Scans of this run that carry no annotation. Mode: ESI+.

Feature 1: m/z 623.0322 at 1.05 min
{[540.006,999] / [623.033,873] / [477.988,383] / [558.017,330] / [393.969,245] / [475.994,218] / [455.987,212] / [413.977,153] / [415.972,137] / [541.009,131]}

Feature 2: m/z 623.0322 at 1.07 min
{[540.005,999] / [623.032,981] / [477.989,388] / [558.017,347] / [475.993,247] / [393.970,218] / [455.987,206] / [413.976,146] / [415.972,144] / [331.954,112]}

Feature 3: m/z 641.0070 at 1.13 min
{[602.017,999] / [603.041,183] / [311.142,146] / [603.020,141] / [562.006,131] / [339.147,115] / [355.127,109] / [230.045,108] / [378.153,108] / [305.052,106]}

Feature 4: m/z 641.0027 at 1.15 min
{[602.026,999] / [603.021,287] / [283.116,153] / [622.023,145] / [341.160,125] / [411.181,103] / [631.002,95] / [297.150,93] / [309.157,86] / [325.085,86]}

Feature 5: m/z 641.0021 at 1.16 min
{[602.023,999] / [582.016,221] / [327.146,208] / [603.033,208] / [267.118,141] / [349.108,120] / [252.997,109] / [475.007,109] / [199.027,107] / [239.037,107]}

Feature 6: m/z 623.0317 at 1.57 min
{[540.006,999] / [623.033,904] / [477.989,391] / [558.016,327] / [393.970,238] / [475.993,219] / [455.988,197] / [415.971,144] / [413.976,136] / [541.009,117]}

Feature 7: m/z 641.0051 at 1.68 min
{[602.014,999] / [603.028,313] / [540.006,209] / [585.202,150] / [622.035,142] / [355.129,138] / [601.940,131] / [349.156,121] / [499.978,121] / [184.169,119]}

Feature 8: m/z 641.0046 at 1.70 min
{[602.019,999] / [603.028,159] / [455.986,135] / [640.997,108] / [622.037,98] / [582.026,86] / [312.149,84] / [301.018,76] / [309.161,74] / [479.036,74]}

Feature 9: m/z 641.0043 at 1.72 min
{[602.025,999] / [640.997,280] / [349.259,90] / [540.003,84] / [339.144,82] / [603.031,77] / [372.970,67] / [487.084,67] / [353.179,65] / [327.186,63]}

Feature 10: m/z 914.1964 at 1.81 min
{[293.171,999] / [644.002,187] / [294.179,172] / [293.096,132] / [295.149,113] / [295.188,108] / [645.010,72] / [291.127,70] / [295.108,61] / [294.139,59]}

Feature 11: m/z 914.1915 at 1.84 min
{[293.171,999] / [644.016,342] / [293.103,286] / [294.174,271] / [291.157,125] / [295.185,97] / [291.124,70] / [294.137,62] / [270.984,49] / [293.226,46]}

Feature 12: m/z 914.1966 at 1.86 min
{[293.170,999] / [644.016,175] / [293.097,163] / [291.153,151] / [294.170,149] / [293.129,120] / [295.151,111] / [295.184,102] / [296.203,45] / [645.013,42]}

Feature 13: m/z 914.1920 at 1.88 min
{[293.171,999] / [644.014,231] / [293.102,225] / [295.175,103] / [294.176,102] / [295.109,93] / [291.116,85] / [295.073,79] / [291.155,73] / [294.133,68]}

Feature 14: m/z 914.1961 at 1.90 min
{[293.173,999] / [294.173,246] / [644.006,133] / [291.159,107] / [293.098,88] / [291.114,47]}

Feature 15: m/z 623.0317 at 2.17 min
{[540.006,999] / [623.033,932] / [477.989,403] / [558.017,361] / [475.993,257] / [393.971,242] / [455.986,184] / [413.976,157] / [415.973,150] / [331.954,127]}

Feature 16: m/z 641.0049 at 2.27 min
{[602.023,999] / [603.016,254] / [307.146,136] / [339.141,126] / [341.156,126] / [371.160,122] / [297.108,113] / [382.188,112] / [301.086,111] / [375.150,98]}

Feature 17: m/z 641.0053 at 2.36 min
{[602.026,999] / [339.133,232] / [540.008,205] / [622.030,195] / [301.072,187] / [603.030,162] / [355.178,157] / [319.118,152] / [323.151,147] / [350.124,147]}

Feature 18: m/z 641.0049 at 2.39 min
{[602.024,999] / [339.139,415] / [582.018,314] / [325.165,255] / [356.129,212] / [603.036,209] / [297.129,199] / [622.046,197] / [301.077,191] / [337.134,184]}

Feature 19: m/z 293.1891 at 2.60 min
{[202.108,999] / [102.094,309] / [123.118,277] / [145.050,196] / [203.112,160] / [228.116,45] / [193.138,45]}

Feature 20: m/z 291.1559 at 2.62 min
{[202.108,999] / [102.094,414] / [123.120,248] / [145.049,212] / [203.111,108] / [228.121,94] / [99.046,62] / [237.112,53] / [143.087,44] / [230.044,44]}

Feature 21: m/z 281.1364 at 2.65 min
{[281.136,999] / [204.045,335] / [137.063,294] / [131.085,271] / [133.101,244] / [124.088,237] / [145.105,236] / [175.147,215] / [120.084,214] / [172.094,203]}

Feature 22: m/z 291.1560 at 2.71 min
{[202.107,999] / [145.053,273] / [102.093,231] / [123.118,162] / [95.092,151] / [291.155,103] / [143.083,102] / [147.116,79] / [217.160,79] / [203.108,75]}

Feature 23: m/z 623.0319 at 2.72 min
{[540.006,999] / [623.032,879] / [477.989,393] / [558.017,344] / [393.969,228] / [475.993,227] / [455.987,200] / [415.972,167] / [413.976,151] / [541.009,117]}

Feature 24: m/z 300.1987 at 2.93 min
{[202.109,999] / [216.123,680] / [102.095,523] / [123.117,517] / [159.068,234] / [193.141,141] / [245.148,125] / [145.052,100] / [217.127,93] / [227.138,82]}

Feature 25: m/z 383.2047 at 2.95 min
{[383.204,999] / [283.168,821] / [187.113,813] / [301.182,469] / [237.162,450] / [381.183,427] / [197.133,357] / [199.108,295] / [231.100,278] / [249.159,276]}

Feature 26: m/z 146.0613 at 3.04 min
{[118.066,999] / [117.059,955] / [119.070,275] / [119.092,70] / [115.050,48] / [103.042,47]}

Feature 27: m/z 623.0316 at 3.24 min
{[540.005,999] / [623.031,953] / [477.988,384] / [558.016,342] / [475.992,243] / [393.969,227] / [455.987,196] / [415.971,142] / [413.976,140] / [541.010,122]}

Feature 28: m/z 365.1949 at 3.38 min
{[365.192,999] / [257.188,570] / [255.175,531] / [107.089,491] / [197.135,429] / [285.187,375] / [227.140,360] / [167.108,340] / [145.103,331] / [119.088,327]}

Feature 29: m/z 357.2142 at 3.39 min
{[216.122,999] / [202.106,824] / [123.117,271] / [217.127,240] / [245.150,219] / [159.064,191] / [145.048,180] / [145.105,177] / [324.216,171] / [115.041,152]}

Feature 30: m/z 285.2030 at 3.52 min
{[285.202,999] / [147.117,157] / [203.141,131] / [157.103,126] / [147.083,125] / [201.125,124] / [133.102,118] / [179.109,114] / [143.086,108] / [145.103,108]}

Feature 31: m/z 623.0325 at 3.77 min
{[540.006,999] / [623.031,922] / [477.988,399] / [558.016,324] / [475.993,232] / [393.971,226] / [455.987,187] / [413.976,157] / [415.972,156] / [331.952,123]}

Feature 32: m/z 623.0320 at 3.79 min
{[540.005,999] / [623.032,965] / [477.988,394] / [558.015,342] / [475.994,229] / [393.970,218] / [455.987,192] / [415.972,144] / [413.976,136] / [331.953,127]}

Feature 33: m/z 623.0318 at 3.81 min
{[540.005,999] / [623.032,932] / [477.989,412] / [558.017,343] / [475.994,237] / [393.971,227] / [455.987,198] / [415.972,147] / [413.976,132] / [541.008,124]}

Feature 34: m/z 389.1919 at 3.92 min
{[389.190,999] / [387.178,242] / [371.182,210] / [173.095,155] / [373.193,133] / [215.140,131] / [131.089,106] / [184.123,97] / [149.026,94] / [331.189,88]}

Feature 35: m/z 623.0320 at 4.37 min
{[623.031,999] / [540.005,995] / [477.988,357] / [558.015,342] / [475.994,222] / [393.969,205] / [455.987,184] / [415.971,136] / [331.953,125] / [413.975,120]}

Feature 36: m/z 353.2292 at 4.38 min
{[353.230,999] / [175.148,244] / [287.200,228] / [173.132,211] / [119.088,171] / [147.119,169] / [239.183,167] / [145.104,163] / [351.218,145] / [131.087,138]}

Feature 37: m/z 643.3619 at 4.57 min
{[313.179,999] / [331.189,554] / [185.096,303] / [314.182,217] / [203.108,135] / [332.193,126] / [267.174,92] / [186.098,44]}

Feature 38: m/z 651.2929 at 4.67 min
{[337.141,999] / [315.159,213] / [338.143,178] / [187.075,134] / [355.152,80] / [316.163,66] / [269.161,42] / [339.151,40]}

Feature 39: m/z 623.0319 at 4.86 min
{[540.005,999] / [623.032,878] / [477.988,377] / [558.016,326] / [475.993,232] / [393.970,217] / [455.987,171] / [413.975,138] / [415.972,137] / [331.954,132]}

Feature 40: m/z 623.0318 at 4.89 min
{[623.032,999] / [540.006,944] / [477.988,370] / [558.015,313] / [393.969,224] / [475.993,222] / [455.987,205] / [413.976,124] / [415.971,117] / [541.008,111]}

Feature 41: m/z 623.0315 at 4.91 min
{[540.004,999] / [623.031,873] / [477.988,389] / [558.017,333] / [393.970,224] / [475.992,215] / [455.985,181] / [413.975,148] / [415.972,125] / [541.009,125]}

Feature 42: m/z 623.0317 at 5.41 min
{[540.005,999] / [623.031,912] / [477.989,371] / [558.016,317] / [475.992,219] / [393.970,191] / [455.987,176] / [413.975,144] / [415.970,139] / [541.010,115]}

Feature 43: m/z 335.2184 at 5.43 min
{[335.218,999] / [161.133,127] / [159.120,92] / [95.085,81] / [149.135,80] / [333.189,78] / [109.104,76] / [185.134,76] / [294.240,75] / [143.085,74]}

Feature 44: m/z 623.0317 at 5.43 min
{[623.032,999] / [540.005,985] / [477.989,389] / [558.015,298] / [393.970,225] / [455.986,206] / [475.993,205] / [413.975,136] / [415.971,131] / [331.952,121]}

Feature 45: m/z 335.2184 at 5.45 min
{[335.217,999] / [145.103,131] / [175.148,106] / [133.104,102] / [294.244,93] / [135.120,93] / [255.214,92] / [159.119,86] / [131.086,86] / [333.194,79]}

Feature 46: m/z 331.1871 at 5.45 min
{[331.186,999] / [107.089,139] / [195.139,136] / [105.074,124] / [159.119,121] / [203.107,102] / [135.116,90] / [133.103,89] / [313.064,89] / [151.113,87]}

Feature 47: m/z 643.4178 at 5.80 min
{[333.202,999] / [334.207,236] / [315.192,197] / [335.211,179] / [331.190,109] / [297.188,67] / [332.316,62] / [184.073,52] / [199.149,51] / [175.152,48]}

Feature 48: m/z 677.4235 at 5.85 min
{[195.100,999] / [333.202,206] / [367.210,160] / [207.097,74] / [196.104,72] / [335.215,69] / [330.297,64] / [179.108,55] / [334.205,52] / [251.124,42]}

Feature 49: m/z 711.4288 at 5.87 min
{[367.207,999] / [195.099,533] / [251.125,422] / [221.114,410] / [233.114,230] / [279.119,179] / [368.210,150] / [207.099,130] / [249.108,110] / [166.098,105]}

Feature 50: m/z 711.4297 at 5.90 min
{[367.208,999] / [221.114,473] / [251.124,302] / [233.115,183] / [368.213,176] / [107.014,173] / [279.121,159] / [166.099,134] / [191.104,89] / [207.098,86]}

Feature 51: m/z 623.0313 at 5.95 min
{[540.006,999] / [623.032,957] / [477.988,413] / [558.017,350] / [475.994,253] / [393.972,225] / [455.988,218] / [413.976,164] / [415.972,153] / [331.953,139]}

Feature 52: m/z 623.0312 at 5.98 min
{[540.005,999] / [623.031,965] / [477.988,375] / [558.016,288] / [393.969,198] / [475.993,192] / [455.985,166] / [415.971,141] / [413.976,134] / [541.005,115]}

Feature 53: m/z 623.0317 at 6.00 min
{[540.005,999] / [623.031,894] / [477.989,417] / [558.015,338] / [393.969,247] / [475.993,237] / [455.987,204] / [413.977,151] / [415.972,148] / [331.953,127]}

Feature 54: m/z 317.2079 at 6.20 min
{[317.206,999] / [161.130,205] / [159.114,204] / [215.177,160] / [187.111,159] / [105.069,158] / [173.136,151] / [107.088,136] / [121.103,129] / [253.191,127]}

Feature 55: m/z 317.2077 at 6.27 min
{[317.207,999] / [187.112,110] / [159.119,102] / [163.118,96] / [145.103,90] / [133.103,90] / [121.101,84] / [203.049,77] / [149.098,69] / [134.103,65]}

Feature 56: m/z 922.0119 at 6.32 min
{[922.016,999] / [627.396,128] / [459.347,80] / [919.518,41] / [628.380,38] / [317.203,34] / [175.148,32] / [187.150,32] / [105.068,32] / [175.110,31]}

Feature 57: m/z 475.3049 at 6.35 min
{[179.108,999] / [215.140,206] / [303.232,191] / [161.096,162] / [233.151,135] / [189.093,127] / [171.120,94] / [304.235,93] / [137.062,87] / [235.172,72]}

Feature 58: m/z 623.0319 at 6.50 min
{[623.032,999] / [540.006,947] / [477.988,383] / [558.017,334] / [393.970,209] / [475.994,189] / [455.986,172] / [413.974,157] / [541.010,136] / [415.972,119]}

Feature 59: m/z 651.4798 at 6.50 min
{[207.100,999] / [337.234,273] / [208.104,126]}

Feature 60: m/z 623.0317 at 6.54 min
{[540.005,999] / [623.032,904] / [477.987,374] / [558.015,371] / [475.991,241] / [393.971,217] / [455.986,214] / [415.971,150] / [413.976,134] / [331.953,125]}

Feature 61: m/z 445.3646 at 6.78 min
{[445.366,999] / [133.102,380] / [147.117,355] / [109.104,351] / [427.357,328] / [145.102,326] / [175.111,314] / [189.129,283] / [135.117,282] / [287.197,277]}

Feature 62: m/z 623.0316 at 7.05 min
{[540.005,999] / [623.032,912] / [477.989,364] / [558.017,312] / [393.969,227] / [475.992,221] / [455.986,195] / [415.971,140] / [331.953,125] / [413.976,124]}

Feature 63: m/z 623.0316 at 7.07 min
{[623.032,999] / [540.006,903] / [477.990,372] / [558.016,313] / [475.993,237] / [393.971,208] / [455.987,202] / [413.976,160] / [415.971,154] / [541.008,108]}

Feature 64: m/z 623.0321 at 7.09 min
{[540.005,999] / [623.033,898] / [477.990,399] / [558.016,370] / [475.993,253] / [393.970,230] / [455.986,179] / [415.971,148] / [413.976,137] / [331.953,124]}

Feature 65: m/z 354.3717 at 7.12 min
{[338.378,999] / [296.330,636] / [339.383,142] / [297.330,113] / [354.377,107] / [206.188,72] / [352.360,57] / [184.074,48] / [234.221,42]}

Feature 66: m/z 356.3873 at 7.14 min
{[338.377,999] / [296.329,388] / [339.380,256] / [297.333,145] / [356.387,130] / [354.408,72] / [354.372,71] / [184.075,49] / [100.115,44] / [206.190,41]}

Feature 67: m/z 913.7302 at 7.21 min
{[191.180,999] / [411.361,916] / [439.356,884] / [203.180,486] / [249.185,478] / [412.365,240] / [440.358,234] / [205.195,152] / [393.350,135] / [192.183,134]}

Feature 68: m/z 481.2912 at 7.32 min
{[481.291,999] / [355.223,686] / [356.227,138] / [373.232,29]}

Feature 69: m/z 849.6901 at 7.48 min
{[436.338,999] / [184.074,264] / [437.341,246]}

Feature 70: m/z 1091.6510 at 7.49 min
{[1091.648,999] / [933.549,372] / [1089.650,286] / [1045.612,280] / [934.554,270] / [436.340,226] / [741.442,215] / [773.449,204] / [573.346,202] / [207.097,193]}

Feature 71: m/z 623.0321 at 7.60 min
{[540.006,999] / [623.032,965] / [477.989,352] / [558.016,303] / [475.992,236] / [393.971,211] / [455.987,180] / [415.973,137] / [413.976,133] / [541.009,127]}

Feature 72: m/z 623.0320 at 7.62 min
{[623.032,999] / [540.006,961] / [477.990,397] / [558.017,320] / [475.994,205] / [455.987,200] / [393.970,200] / [413.976,138] / [541.008,119] / [415.973,116]}

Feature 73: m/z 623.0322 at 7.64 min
{[623.032,999] / [540.004,974] / [477.987,382] / [558.015,291] / [393.970,246] / [475.994,211] / [455.988,196] / [413.974,149] / [415.970,130] / [541.008,116]}

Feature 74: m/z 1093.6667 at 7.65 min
{[1093.667,999] / [933.555,186] / [1091.664,158] / [934.567,108] / [1005.573,96] / [601.335,85] / [753.451,77] / [443.234,73] / [899.550,73] / [589.343,70]}

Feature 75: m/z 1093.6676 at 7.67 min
{[1093.666,999] / [933.556,232] / [1091.655,165] / [934.561,130] / [947.569,92] / [773.444,71] / [787.457,67] / [931.575,67] / [1005.584,64] / [899.551,63]}

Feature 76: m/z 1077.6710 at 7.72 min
{[1077.674,999] / [1075.660,599] / [319.145,261] / [931.573,250] / [771.460,244] / [443.243,241] / [741.476,237] / [627.346,234] / [351.218,232] / [903.532,209]}

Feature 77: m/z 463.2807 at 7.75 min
{[463.279,999] / [355.223,503] / [356.226,115] / [107.088,33]}

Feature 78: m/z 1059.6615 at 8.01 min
{[1059.656,999] / [589.337,519] / [741.452,424] / [901.581,414] / [629.359,379] / [389.228,359] / [599.351,352] / [571.330,334] / [573.332,317] / [627.366,308]}

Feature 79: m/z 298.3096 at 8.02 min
{[298.309,999] / [102.092,120] / [235.163,86] / [107.089,82] / [155.083,64] / [175.111,62] / [275.191,60] / [280.303,56] / [232.181,47] / [171.127,46]}

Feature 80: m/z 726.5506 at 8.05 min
{[184.074,999] / [274.254,203] / [275.238,175] / [257.225,144] / [587.546,101] / [95.089,72] / [276.243,64] / [145.103,62] / [245.228,58] / [337.273,55]}

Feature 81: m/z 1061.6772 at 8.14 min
{[1061.677,999] / [973.595,433] / [974.593,263] / [903.571,158] / [975.598,132] / [389.229,125] / [589.334,125] / [629.368,125] / [813.474,122] / [1027.661,121]}

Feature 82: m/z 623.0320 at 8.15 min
{[540.006,999] / [623.033,996] / [477.989,388] / [558.018,353] / [475.993,238] / [455.987,219] / [393.971,211] / [415.974,143] / [413.975,142] / [541.008,128]}

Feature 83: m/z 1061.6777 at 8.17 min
{[1061.679,999] / [973.590,441] / [974.590,285] / [901.571,222] / [903.576,216] / [813.475,169] / [589.331,151] / [715.437,143] / [603.352,133] / [741.455,130]}

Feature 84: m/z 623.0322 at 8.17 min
{[623.031,999] / [540.005,986] / [477.990,380] / [558.016,321] / [475.992,237] / [393.971,220] / [455.986,178] / [415.972,149] / [413.976,135] / [541.008,118]}

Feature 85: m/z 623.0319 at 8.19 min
{[623.033,999] / [540.006,930] / [477.988,350] / [558.017,299] / [463.339,280] / [393.969,209] / [455.988,195] / [475.993,194] / [415.970,157] / [541.010,131]}

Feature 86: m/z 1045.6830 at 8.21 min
{[1045.681,999] / [957.593,509] / [958.597,286] / [885.563,208] / [303.232,195] / [1043.674,177] / [755.471,171] / [867.569,158] / [629.367,143] / [335.220,142]}

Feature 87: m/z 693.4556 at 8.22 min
{[693.455,999] / [505.352,237] / [437.215,205] / [211.093,96] / [506.348,93] / [691.433,67] / [691.500,62] / [249.108,52] / [483.370,51] / [227.131,41]}

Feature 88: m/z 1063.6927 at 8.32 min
{[1063.692,999] / [903.580,205] / [1061.683,139] / [743.471,108] / [589.335,107] / [615.347,95] / [603.352,91] / [933.542,87] / [904.583,86] / [461.258,85]}

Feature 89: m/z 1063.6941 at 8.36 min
{[1063.691,999] / [903.584,399] / [933.573,238] / [1061.678,209] / [904.592,182] / [743.469,164] / [589.340,159] / [773.449,147] / [973.585,140] / [657.362,139]}

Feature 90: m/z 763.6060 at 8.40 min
{[393.296,999] / [394.301,267] / [184.074,220]}

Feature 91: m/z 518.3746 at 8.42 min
{[361.191,999] / [417.253,391] / [305.129,282] / [362.194,225] / [473.318,127] / [418.258,90] / [249.067,58] / [306.133,54]}

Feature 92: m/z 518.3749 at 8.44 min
{[361.192,999] / [305.130,366] / [417.254,322] / [362.194,209] / [473.320,117] / [418.256,98] / [306.131,76] / [249.069,57]}

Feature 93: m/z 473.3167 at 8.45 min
{[361.192,999] / [305.128,711] / [249.069,363] / [362.196,254] / [417.254,165] / [106.053,159] / [306.132,159]}

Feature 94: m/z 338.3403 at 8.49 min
{[338.340,999] / [100.078,172] / [111.083,126] / [102.103,77] / [135.123,75] / [142.124,70] / [125.098,64] / [137.134,63] / [108.083,60] / [140.112,60]}

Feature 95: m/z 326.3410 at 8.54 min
{[326.341,999] / [102.093,70] / [116.109,46] / [324.327,33] / [308.339,20] / [284.290,18] / [324.292,16] / [143.084,14] / [128.107,12] / [187.114,12]}

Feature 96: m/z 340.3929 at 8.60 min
{[340.392,999] / [338.337,23] / [296.332,8] / [99.086,7] / [338.376,7] / [95.092,6] / [140.104,6] / [233.128,5] / [141.166,5] / [293.234,5]}

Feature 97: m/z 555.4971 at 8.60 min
{[552.607,999] / [296.331,773] / [553.611,761] / [297.334,285] / [109.104,169] / [417.403,125] / [137.137,124] / [300.328,109] / [135.117,97] / [383.242,96]}

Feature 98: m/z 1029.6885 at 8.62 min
{[941.600,999] / [1029.687,936] / [942.606,603] / [853.511,508] / [629.365,506] / [781.491,355] / [923.589,274] / [717.451,233] / [783.501,231] / [335.216,228]}

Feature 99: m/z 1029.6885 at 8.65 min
{[1029.688,999] / [941.597,836] / [942.600,461] / [629.368,421] / [783.504,384] / [741.455,326] / [699.457,299] / [943.599,275] / [685.461,257] / [701.459,235]}

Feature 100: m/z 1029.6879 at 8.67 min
{[1029.686,999] / [941.594,551] / [629.366,430] / [741.444,347] / [557.343,344] / [589.332,322] / [755.470,312] / [743.474,298] / [942.605,281] / [603.354,270]}

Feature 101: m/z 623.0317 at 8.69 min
{[623.031,999] / [540.005,925] / [477.989,335] / [558.015,322] / [451.340,235] / [475.993,199] / [393.970,182] / [455.986,149] / [415.972,126] / [541.007,125]}

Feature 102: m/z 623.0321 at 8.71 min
{[623.032,999] / [540.006,971] / [477.989,346] / [451.338,323] / [558.018,303] / [455.986,199] / [393.969,196] / [475.994,196] / [413.977,148] / [415.972,139]}

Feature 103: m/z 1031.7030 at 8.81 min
{[1031.701,999] / [943.619,934] / [944.620,633] / [589.337,354] / [813.472,286] / [389.227,274] / [741.453,259] / [783.499,235] / [901.576,219] / [853.574,202]}

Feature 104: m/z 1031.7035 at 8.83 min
{[1031.700,999] / [589.335,392] / [943.600,323] / [741.451,290] / [743.472,285] / [944.613,230] / [590.335,228] / [265.139,215] / [873.602,210] / [687.471,189]}

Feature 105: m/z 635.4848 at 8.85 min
{[547.395,999] / [507.364,828] / [395.273,652] / [213.073,651] / [635.487,415] / [617.474,411] / [548.400,329] / [508.372,280] / [495.368,258] / [184.069,182]}

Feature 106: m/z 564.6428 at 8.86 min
{[564.643,999] / [363.172,119] / [307.110,43] / [419.232,36] / [251.047,28] / [364.178,23] / [562.632,12] / [420.239,11] / [310.319,11] / [282.276,11]}

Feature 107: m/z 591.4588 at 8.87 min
{[503.370,999] / [504.373,334] / [351.250,243] / [573.447,226] / [591.458,198] / [169.048,152] / [574.452,106] / [451.338,96] / [475.376,84] / [333.166,73]}

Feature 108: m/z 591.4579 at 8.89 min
{[503.369,999] / [504.372,340] / [351.249,285] / [573.448,247] / [591.458,200] / [169.048,174] / [451.338,113] / [574.453,106] / [475.377,81] / [352.252,63]}

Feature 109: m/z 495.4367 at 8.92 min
{[495.437,999] / [300.327,114] / [268.298,28] / [167.088,25] / [149.138,20] / [301.325,20] / [111.086,19] / [478.531,19] / [199.111,18] / [160.120,16]}

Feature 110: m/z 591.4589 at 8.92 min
{[463.338,999] / [503.370,511] / [351.248,318] / [464.342,290] / [573.445,245] / [169.049,239] / [591.459,233] / [504.375,175] / [451.342,150] / [462.366,106]}

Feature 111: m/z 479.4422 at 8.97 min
{[479.442,999] / [328.356,92] / [135.120,46] / [338.377,38] / [477.433,35] / [308.101,32] / [193.083,30] / [356.393,29] / [177.096,28] / [253.055,27]}

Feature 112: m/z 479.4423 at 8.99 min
{[479.441,999] / [328.358,280] / [251.046,113] / [356.388,98] / [217.051,88] / [308.119,67] / [123.121,65] / [252.053,53] / [228.275,48] / [135.119,45]}

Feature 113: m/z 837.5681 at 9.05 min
{[567.418,999] / [568.421,466] / [771.573,227] / [804.572,188] / [772.577,134] / [805.573,106] / [361.251,102] / [837.573,102] / [569.427,97] / [600.417,84]}

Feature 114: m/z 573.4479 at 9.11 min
{[573.447,999] / [571.430,15] / [163.147,15] / [317.203,15] / [323.266,14] / [555.427,14] / [405.275,14] / [213.143,13] / [191.187,13] / [199.137,12]}

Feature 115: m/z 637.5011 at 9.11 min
{[507.365,999] / [508.366,332] / [637.503,109] / [634.680,104] / [395.282,63] / [337.160,57] / [619.485,56] / [383.243,44] / [635.693,44] / [277.139,40]}

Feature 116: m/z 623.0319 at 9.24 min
{[540.006,999] / [623.031,970] / [477.987,391] / [558.015,310] / [475.992,227] / [393.971,187] / [455.986,173] / [413.976,132] / [331.953,129] / [415.972,126]}

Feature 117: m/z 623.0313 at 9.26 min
{[540.006,999] / [623.032,857] / [558.015,373] / [477.989,347] / [475.994,265] / [393.972,264] / [455.986,177] / [415.973,157] / [413.978,141] / [331.953,127]}

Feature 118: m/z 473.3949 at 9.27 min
{[473.395,999] / [471.353,42] / [157.064,19] / [283.182,19] / [175.059,18] / [125.094,18] / [161.059,18] / [172.129,18] / [218.204,18] / [269.190,18]}

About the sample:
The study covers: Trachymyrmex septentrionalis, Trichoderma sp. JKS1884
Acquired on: maXis
Material: fungus garden
Extract: dichloromethane:methanol 2:1
Treatment: untreated (dry)
Time: day 4
Data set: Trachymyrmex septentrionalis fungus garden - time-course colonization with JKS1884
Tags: Fungal garden, Ants, Trachymyrmex septentrionalis, Fungus-growing ants, Trichoderma sp.
